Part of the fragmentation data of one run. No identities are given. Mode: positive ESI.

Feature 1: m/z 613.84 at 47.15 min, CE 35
mz,intensity
596.353,47
595.569,44
580.621,11
565.498,16
551.500,40
535.126,24
529.223,27
526.383,34
494.276,36
487.425,12
470.778,34
450.771,12
441.274,32
437.453,100
422.312,12
418.837,35
411.070,16
395.277,17
393.692,41
369.325,9
342.228,32
289.260,12

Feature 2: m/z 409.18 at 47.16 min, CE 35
mz,intensity
392.434,15
391.093,100
389.135,12
380.361,2
373.017,17
371.258,5
362.746,3
355.194,9
351.254,3
336.943,2
331.288,4
310.993,6
308.386,2
273.211,2
265.078,25
257.098,3
247.156,37
229.288,7
219.907,2
219.135,2
218.189,3
205.159,16
203.180,4
187.014,4
157.113,3
119.130,3

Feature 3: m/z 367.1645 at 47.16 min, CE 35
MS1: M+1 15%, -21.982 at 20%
mz,intensity
360.678,2
360.075,5
352.026,5
351.281,100
335.727,3
325.306,3
321.239,4
309.249,35
303.034,4
293.270,7
291.032,4
280.254,3
279.161,18
273.074,4
267.100,3
253.146,4
244.979,2
243.180,3
207.105,33
206.020,3
205.055,4
194.969,3

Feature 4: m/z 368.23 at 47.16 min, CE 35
mz,intensity
351.214,100
350.243,45
339.092,7
333.184,7
327.233,8
324.107,8
321.328,8
309.926,3
309.091,14
306.212,6
294.340,2
280.037,3
279.193,12
268.272,2
262.790,7
225.072,4
223.925,7
218.080,26
217.139,19
207.108,26
205.138,5
202.043,7
189.090,2
185.136,3
164.065,23
163.114,19
145.094,4
131.124,8

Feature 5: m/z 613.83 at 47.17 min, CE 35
mz,intensity
605.546,16
597.683,27
596.383,100
595.162,84
584.270,11
582.386,30
577.607,35
570.266,39
568.024,11
559.518,13
556.324,20
550.360,17
543.011,24
524.389,12
517.183,18
487.156,29
479.300,14
468.094,28
452.335,76
438.334,13
437.278,89
434.234,31
419.180,16
381.238,13
334.894,10
287.123,10
259.272,20
232.193,29

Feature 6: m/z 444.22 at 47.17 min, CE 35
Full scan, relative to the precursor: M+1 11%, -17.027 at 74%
mz,intensity
435.425,3
427.298,20
426.247,70
425.428,14
417.395,9
416.396,11
409.135,34
407.949,9
399.287,19
398.212,100
391.092,4
386.418,4
384.296,3
380.339,4
371.133,17
370.237,56
355.048,5
354.045,10
353.196,4
342.244,3
341.273,5
329.164,36
313.321,3
303.152,3
294.156,5
281.112,5
264.939,4
190.004,5

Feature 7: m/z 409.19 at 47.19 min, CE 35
mz,intensity
392.308,4
391.123,100
389.303,9
381.191,2
373.190,18
363.020,9
331.331,8
319.024,10
265.174,8
247.111,27
205.065,8
202.973,3
157.011,5

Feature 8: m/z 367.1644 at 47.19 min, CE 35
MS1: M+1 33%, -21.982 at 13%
mz,intensity
360.359,3
352.298,6
351.294,100
333.117,11
327.117,13
325.378,10
323.161,9
309.303,43
298.891,3
283.128,2
279.191,18
266.069,6
265.085,2
262.820,2
261.307,2
254.114,5
249.220,2
225.201,5
218.196,3
217.183,3
207.132,29
164.985,6
163.194,3
145.034,4

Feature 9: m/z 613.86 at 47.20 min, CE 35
mz,intensity
596.356,100
595.186,55
593.007,15
586.481,35
585.377,19
568.046,6
563.817,8
554.492,18
539.253,11
522.935,11
515.705,26
497.207,18
493.239,20
482.316,18
479.139,8
468.664,15
467.387,32
452.434,7
451.800,31
443.257,12
442.479,37
437.453,22
433.483,7
419.048,9
397.485,7
374.109,8
356.388,9
232.205,13

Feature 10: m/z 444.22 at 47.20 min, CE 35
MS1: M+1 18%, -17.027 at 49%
mz,intensity
427.147,17
426.267,55
416.250,29
408.961,66
400.374,7
399.285,13
398.277,88
391.165,9
380.200,6
371.275,16
370.264,100
369.412,11
368.369,5
364.235,11
362.177,4
353.745,5
348.348,8
329.195,59
318.396,6
305.367,3
300.357,3
290.230,10
280.188,5
265.190,3
264.198,4
216.864,4
200.111,3
197.885,4

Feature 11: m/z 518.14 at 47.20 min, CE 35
mz,intensity
500.306,100
489.372,6
487.232,2
485.791,3
482.951,3
431.009,3
419.245,7
414.370,5
410.197,4
393.345,3
384.168,5
372.285,4
359.259,2
346.666,14
338.228,3
336.147,4
287.101,2
272.225,3
255.310,5

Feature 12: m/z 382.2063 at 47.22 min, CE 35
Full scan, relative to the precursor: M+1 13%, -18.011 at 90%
mz,intensity
365.079,3
364.136,7
347.192,100
292.059,3

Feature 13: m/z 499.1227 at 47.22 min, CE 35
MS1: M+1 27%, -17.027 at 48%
mz,intensity
482.492,6
481.326,51
480.390,7
462.853,23
446.129,8
439.224,16
437.431,3
420.341,4
410.404,6
353.082,6
344.177,2
336.130,5
319.266,100
245.840,25
244.031,5
163.048,43

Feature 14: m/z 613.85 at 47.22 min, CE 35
mz,intensity
596.171,88
595.313,70
567.401,27
553.443,71
536.068,12
489.097,21
468.425,12
451.236,100
428.070,24
391.149,17

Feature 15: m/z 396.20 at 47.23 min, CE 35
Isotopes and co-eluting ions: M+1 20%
mz,intensity
386.798,5
381.943,12
379.331,19
378.305,100
368.158,8
365.203,6
360.149,8
355.991,7
347.179,40
342.995,15
336.173,14
330.651,11
329.408,4
305.936,47
293.263,11
292.139,12
288.052,5
284.156,4
283.221,6
276.256,5
270.083,5
251.229,5
233.943,5
224.130,6
203.088,20
189.105,4
178.910,4
166.022,6

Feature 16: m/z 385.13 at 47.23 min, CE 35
mz,intensity
376.034,3
367.064,100
366.449,20
349.083,44
347.931,3
343.954,2
340.125,3
339.347,3
337.049,13
331.121,6
324.976,35
323.361,7
319.258,5
307.075,7
301.019,6
294.949,74
283.203,5
276.985,32
273.325,2
270.310,3
264.972,4
259.098,12
225.261,3
151.061,3

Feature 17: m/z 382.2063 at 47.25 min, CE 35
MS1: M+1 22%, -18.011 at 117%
mz,intensity
365.252,4
364.218,16
351.298,3
347.149,100
310.981,3
292.214,3

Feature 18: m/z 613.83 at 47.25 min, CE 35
mz,intensity
605.649,18
596.448,94
595.587,100
594.894,57
591.844,78
586.451,32
578.794,21
577.789,40
567.428,13
560.214,30
554.642,15
552.176,36
532.900,30
531.580,48
524.280,14
523.409,27
522.399,25
468.450,26
452.448,23
450.993,79
449.852,13
437.362,22
434.391,28
433.313,13
411.170,24
400.850,12
395.037,17
369.174,21

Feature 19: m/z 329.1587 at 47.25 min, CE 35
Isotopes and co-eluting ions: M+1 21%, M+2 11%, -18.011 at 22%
mz,intensity
314.234,4
313.212,100
307.038,5
295.196,23
290.003,7
287.203,26
285.255,12
281.323,4
264.284,6
241.108,11
207.904,4
205.132,2
200.157,2
168.853,31
155.836,6
150.974,8
123.088,3

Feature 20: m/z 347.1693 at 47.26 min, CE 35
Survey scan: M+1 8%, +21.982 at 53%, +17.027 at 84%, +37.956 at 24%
mz,intensity
332.139,17
331.127,100
314.227,3
313.120,25
305.174,36
294.995,3
261.125,4
186.971,2
182.204,3

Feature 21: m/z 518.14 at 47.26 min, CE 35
mz,intensity
508.480,4
501.288,4
500.402,100
499.354,34
493.248,17
481.714,7
474.468,8
472.502,8
471.845,8
457.190,5
445.254,3
444.251,4
443.492,5
440.987,3
423.313,7
419.152,11
409.504,7
405.478,3
400.912,5
393.377,3
365.444,4
337.166,11
332.169,4
328.288,4
295.682,7
247.250,5
230.098,5
215.143,2

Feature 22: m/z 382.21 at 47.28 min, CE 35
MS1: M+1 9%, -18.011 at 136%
mz,intensity
373.010,9
365.196,5
364.049,21
350.231,2
346.991,100
335.867,2
329.220,6
324.024,4
298.362,4
280.322,6

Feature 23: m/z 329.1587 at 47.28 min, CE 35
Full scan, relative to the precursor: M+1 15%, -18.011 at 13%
mz,intensity
313.208,100
295.127,9
284.924,10
281.320,15
254.871,9
150.963,40
143.030,11
120.893,13

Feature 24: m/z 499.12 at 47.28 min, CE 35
mz,intensity
482.171,7
481.206,29
480.245,14
463.312,8
460.435,3
454.411,2
440.293,4
439.404,15
426.413,3
409.502,3
400.241,2
383.436,2
381.377,4
373.419,3
337.182,4
319.088,100
280.984,2
248.196,6
162.931,53

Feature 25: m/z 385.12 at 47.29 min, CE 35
mz,intensity
375.939,5
367.062,100
366.422,24
349.003,26
338.770,2
337.051,3
331.106,5
325.031,66
322.281,3
301.152,3
294.956,74
283.225,3
277.057,30
265.061,3
258.966,7
223.165,4

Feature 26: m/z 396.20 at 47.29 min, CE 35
mz,intensity
386.819,15
379.155,17
378.082,100
366.100,36
364.948,21
361.106,60
360.214,4
352.341,12
350.148,8
336.242,8
333.316,8
332.078,8
330.985,6
329.752,5
323.742,5
322.001,3
313.355,3
311.215,8
306.203,18
303.927,3
295.934,4
275.286,7
253.103,4
249.104,3
245.241,6
236.256,7
233.955,6
188.053,7

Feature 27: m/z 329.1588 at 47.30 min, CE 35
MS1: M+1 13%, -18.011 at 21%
mz,intensity
311.725,3
311.076,100
293.273,8
269.160,4
265.263,2
252.741,2
186.970,2
185.001,18
166.954,39
148.865,2
144.986,3
139.128,2
127.009,5
109.054,4
106.941,5
96.857,3

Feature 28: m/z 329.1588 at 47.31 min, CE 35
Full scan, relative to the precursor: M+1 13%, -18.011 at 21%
mz,intensity
322.202,7
314.097,2
313.144,100
295.097,14
289.684,2
287.114,19
285.128,4
281.124,3
277.051,2
265.133,3
252.973,3
241.184,4
188.955,4
169.097,11
151.105,19
133.100,3
108.974,3

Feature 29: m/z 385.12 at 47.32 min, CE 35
mz,intensity
376.372,3
375.757,8
367.024,100
349.013,30
341.271,7
340.135,3
339.335,4
338.125,3
336.871,4
331.057,3
325.094,45
323.288,3
318.899,4
307.076,3
303.193,2
297.344,4
295.034,68
291.237,4
289.064,3
283.135,5
281.763,3
276.912,33
264.909,5
258.972,10
223.158,5
185.139,3
178.141,5
145.891,2

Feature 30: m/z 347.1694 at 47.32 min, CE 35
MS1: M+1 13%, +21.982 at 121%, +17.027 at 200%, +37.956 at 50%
mz,intensity
332.146,36
331.055,100
314.160,18
313.090,30
305.227,29
296.365,5
295.168,6
209.074,3
181.987,4

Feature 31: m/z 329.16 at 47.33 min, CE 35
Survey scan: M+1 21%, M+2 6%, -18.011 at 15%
mz,intensity
314.264,4
312.193,2
311.200,100
293.071,11
274.929,3
269.242,2
257.081,3
255.089,3
252.953,6
239.275,3
184.992,28
166.984,41
145.009,4
126.872,4
121.003,3
108.885,5
106.960,3
96.876,2

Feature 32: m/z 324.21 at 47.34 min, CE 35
mz,intensity
306.311,3
268.169,100
212.125,3

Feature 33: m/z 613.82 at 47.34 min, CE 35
mz,intensity
596.069,83
595.205,35
586.251,59
578.324,42
553.085,53
545.425,100
469.180,56
452.368,27
350.980,31
269.163,64

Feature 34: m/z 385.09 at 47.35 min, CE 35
mz,intensity
375.854,2
368.144,7
366.953,100
355.247,5
348.911,43
330.938,4
325.016,48
321.082,5
309.303,4
295.043,68
283.224,3
276.983,30
264.735,5
259.062,18
172.896,3
166.111,3

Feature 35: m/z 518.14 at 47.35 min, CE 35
mz,intensity
510.568,3
509.385,7
501.697,6
500.333,100
499.574,36
487.587,10
482.121,11
473.362,5
472.235,2
455.288,11
448.115,3
447.149,5
446.506,7
442.385,3
436.063,4
427.492,6
422.201,2
409.381,3
384.469,2
374.231,8
366.146,5
365.052,3
356.164,8
355.406,27
312.350,6
185.991,4

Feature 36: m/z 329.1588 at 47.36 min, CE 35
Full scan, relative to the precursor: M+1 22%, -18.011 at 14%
mz,intensity
314.241,5
311.101,100
293.292,10
282.979,3
275.199,3
252.943,6
239.137,3
184.979,26
166.998,54
149.020,4
144.911,5
127.048,4
121.098,4
108.886,7
106.988,6

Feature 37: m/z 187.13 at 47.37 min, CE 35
mz,intensity
170.046,5
169.066,100
158.980,7
157.050,16
150.952,15
145.859,3
142.913,12
141.089,2
139.090,4
129.096,2
124.883,3
111.051,4
109.023,3
95.067,2

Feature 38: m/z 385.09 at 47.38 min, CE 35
mz,intensity
376.062,3
368.009,3
367.210,100
366.434,37
349.146,38
348.383,7
339.090,11
338.120,2
328.315,3
325.062,43
307.080,4
295.023,72
292.309,2
286.213,3
285.275,4
277.011,28
271.071,2
265.062,3
259.036,10
251.025,2
250.174,3
241.211,2
223.260,3

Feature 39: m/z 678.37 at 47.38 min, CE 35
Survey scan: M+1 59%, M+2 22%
mz,intensity
668.570,96
665.906,14
660.987,25
660.369,100
606.336,8
590.127,10
588.486,64
572.046,9
558.497,74
545.588,32
533.998,44
517.400,43
516.361,13
515.486,20
514.113,20
506.764,97
498.420,65
477.262,24
464.732,22
408.702,30
364.213,80

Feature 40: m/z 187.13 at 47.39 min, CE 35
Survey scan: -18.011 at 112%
mz,intensity
169.062,100
165.826,3
163.971,2
151.071,5
146.031,13
143.110,17
140.986,3
131.078,3
124.971,6
123.137,5
115.038,7
98.982,2
97.067,8

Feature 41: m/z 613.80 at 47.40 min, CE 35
mz,intensity
598.224,23
596.216,93
595.536,21
572.419,18
569.109,11
559.244,54
554.286,49
550.370,46
522.805,24
487.411,25
483.236,100
457.500,8
433.267,43
416.224,40
411.313,55
343.396,13
264.980,38

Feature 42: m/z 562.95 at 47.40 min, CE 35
mz,intensity
554.657,25
553.517,26
545.384,73
544.403,100
533.702,13
531.259,20
529.367,13
515.969,18
509.528,9
503.199,36
502.468,27
496.511,19
490.865,13
476.242,8
473.450,16
454.499,33
417.359,31
401.464,8
399.773,11
389.392,12
385.297,9
382.011,5
230.145,13

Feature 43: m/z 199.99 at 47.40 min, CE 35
mz,intensity
191.031,44
183.219,2
181.918,13
171.946,2
170.013,12
158.924,100
155.028,6
154.094,2
111.878,3
80.959,2

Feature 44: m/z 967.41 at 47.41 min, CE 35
mz,intensity
949.363,100
940.674,51
934.781,26
841.355,25
802.483,48
784.191,27
714.079,18
591.571,13
455.211,26
443.079,20
357.955,41

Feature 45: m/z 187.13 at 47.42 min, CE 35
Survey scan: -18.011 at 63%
mz,intensity
168.992,100
166.142,4
158.990,4
157.020,9
150.928,10
140.970,2
139.142,5
131.047,4
129.062,2
126.834,19
109.027,16

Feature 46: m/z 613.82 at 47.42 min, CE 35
mz,intensity
597.638,7
596.300,46
595.378,100
581.649,5
578.373,31
577.131,23
569.303,9
568.521,3
559.360,9
557.788,5
556.401,6
553.231,25
540.583,16
505.561,31
492.912,12
454.315,15
452.247,14
451.247,12
437.407,6
435.187,10
433.301,9
429.268,5
411.121,8
382.964,6
373.216,8
295.993,14
271.158,3
233.189,4

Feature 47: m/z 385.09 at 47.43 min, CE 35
mz,intensity
367.061,100
366.355,18
348.961,25
338.944,4
336.813,5
331.175,5
325.029,31
307.015,10
294.897,63
276.931,36
265.103,3
258.927,11
240.251,3
234.991,2
203.182,4

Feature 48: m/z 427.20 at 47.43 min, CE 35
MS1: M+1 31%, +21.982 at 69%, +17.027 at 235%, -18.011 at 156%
mz,intensity
410.302,22
409.290,100
397.149,11
396.251,15
391.283,18
385.862,5
381.455,3
379.233,4
373.110,3
367.279,7
364.439,3
351.100,7
343.356,8
339.357,6
337.293,23
310.190,15
305.015,7
296.877,4
294.317,7
287.352,2
269.283,6
255.175,6
244.075,5
231.030,4
229.036,8
223.223,16
186.226,2

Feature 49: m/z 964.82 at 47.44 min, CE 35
mz,intensity
947.502,46
946.441,100
929.491,18
922.005,16
920.443,16
918.452,26
844.284,8
820.550,29
808.498,13
803.276,18
793.650,42
785.260,20
783.961,31
767.314,13
766.145,11
754.577,25
663.537,28
496.891,18

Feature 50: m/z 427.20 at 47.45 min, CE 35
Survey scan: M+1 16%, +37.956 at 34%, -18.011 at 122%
mz,intensity
410.490,61
409.373,100
407.195,43
391.347,39
386.150,12
367.184,54
355.293,15
332.743,47
328.813,26
321.045,8
284.023,12
278.157,14
264.885,15
263.201,36
218.212,8
203.258,21
188.167,8
147.087,29

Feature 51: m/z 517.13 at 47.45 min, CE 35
mz,intensity
502.204,8
500.255,13
499.610,20
498.876,100
487.422,12
481.295,59
471.278,7
457.543,11
454.330,7
421.061,62
406.218,31
397.425,33
391.999,7
391.171,10
381.285,3
365.166,32
355.234,11
235.206,10
222.048,16
208.911,4
188.191,12

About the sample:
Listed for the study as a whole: food metagenome, blank sample
MS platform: LTQ-FT (Thermo Fisher Scientific)
This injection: food: Honey; organism: food metagenome
Title: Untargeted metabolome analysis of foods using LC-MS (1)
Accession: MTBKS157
